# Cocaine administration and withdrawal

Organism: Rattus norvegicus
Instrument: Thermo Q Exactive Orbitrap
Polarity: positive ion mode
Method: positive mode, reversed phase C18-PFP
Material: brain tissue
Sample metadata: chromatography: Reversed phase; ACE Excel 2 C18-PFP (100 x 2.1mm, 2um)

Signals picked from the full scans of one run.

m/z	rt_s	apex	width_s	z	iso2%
557.0	281	4.5e4	4	-	-
194.2	281	3.7e4	28	-	-
581.8	282	8.7e4	2	1	-
566.4	282	5.4e4	3	-	-
574.9	282	5.1e4	2	-	-
579.4	282	4.8e4	2	-	-
718.9	282	3.8e4	2	-	-
727.3	282	8.7e4	2	1	-
580.5	282	6.6e4	3	-	-
491.2	282	5.7e4	2	1	-
590.7	283	1.2e5	4	1	-
596.1	283	8.9e4	2	-	-
738.1	283	8.8e4	2	-	-
749.2	283	8.0e4	2	1	-
498.2	283	5.7e4	2	-	-
584.1	283	5.5e4	2	-	-
499.3	283	3.3e4	5	-	-
435.3	283	3.3e4	2	-	-
599.6	283	1.2e5	2	1	-
505.7	283	8.7e4	2	-	-
604.7	283	8.7e4	2	1	-
592.9	283	8.1e4	2	-	-
507.2	283	6.9e4	2	1	-
589.4	283	5.9e4	2	-	-
609.2	283	5.5e4	4	-	-
496.1	283	3.8e4	2	-	-
755.8	283	3.7e4	2	-	-
503.4	283	3.7e4	2	1	-
168.2	283	3.4e4	32	-	-
606.3	283	3.4e4	2	-	-
513.0	283	1.2e5	2	1	-
760.2	283	8.3e4	2	-	-
608.4	283	8.3e4	2	-	-
613.8	283	7.5e4	2	-	-
598.0	283	7.1e4	2	-	-
601.5	283	6.5e4	2	-	-
518.4	283	4.2e4	2	-	-
617.2	284	1.0e5	2	-	-
520.8	284	8.2e4	3	-	-
517.4	284	7.0e4	2	-	-
610.3	284	6.7e4	2	-	-
606.9	284	6.4e4	2	-	-
771.4	284	5.9e4	2	1	-
782.3	284	5.1e4	2	-	-
527.6	284	1.5e5	2	-	-
520.3	284	1.3e5	3	-	-
626.0	284	9.3e4	2	1	-
619.2	284	8.0e4	2	-	-
613.5	284	8.0e4	2	-	-
634.6	284	6.4e4	2	-	-
615.9	284	5.7e4	3	-	-
627.7	284	5.6e4	2	-	-
519.2	284	5.2e4	2	-	-
510.2	284	4.7e4	4	-	-
525.3	284	4.7e4	4	-	-
628.6	284	4.5e4	2	-	-
261.2	284	4.3e4	2	-	-
316.2	284	4.2e4	2	-	-
633.2	284	3.7e4	4	-	-
534.8	285	1.6e5	2	-	-
535.7	285	1.4e5	2	-	-
543.2	285	1.2e5	2	1	-
528.4	285	9.6e4	2	-	-
188.1	285	6.7e4	3	-	-
532.2	285	6.3e4	2	-	-
624.6	285	6.0e4	2	-	-
529.3	285	5.5e4	3	-	-
793.0	285	4.6e4	2	-	-
523.5	285	4.2e4	2	-	-
533.1	285	3.8e4	2	-	-
526.4	285	3.7e4	2	-	-
542.3	285	1.6e5	2	-	-
647.0	285	1.2e5	2	-	-
643.6	285	8.7e4	2	-	-
647.9	285	8.1e4	2	-	-
240.2	285	7.5e4	3	-	-
636.7	285	7.3e4	3	-	-
539.5	285	6.5e4	1	-	-
260.1	285	6.1e4	3	-	-
540.0	285	4.2e4	3	-	-
538.7	285	4.2e4	2	-	-
804.2	285	3.3e4	2	-	-
655.9	285	1.5e5	2	-	-
550.3	285	1.4e5	3	1	22
546.9	285	9.6e4	2	-	-
244.2	285	9.4e4	2	-	-
561.6	285	5.1e4	3	-	-
815.1	285	4.8e4	2	-	-
651.0	285	4.6e4	3	-	-
541.2	285	3.9e4	4	-	-
557.9	286	1.5e5	2	-	-
664.7	286	1.0e5	2	1	-
95.6	286	6.8e4	4	-	-
661.1	286	6.3e4	2	1	-
268.3	286	5.4e4	3	-	-
566.0	286	5.3e4	4	-	-
652.3	286	5.0e4	2	-	-
547.3	286	4.9e4	2	-	-
174.2	286	4.8e4	68	-	-
654.4	286	4.7e4	2	-	-
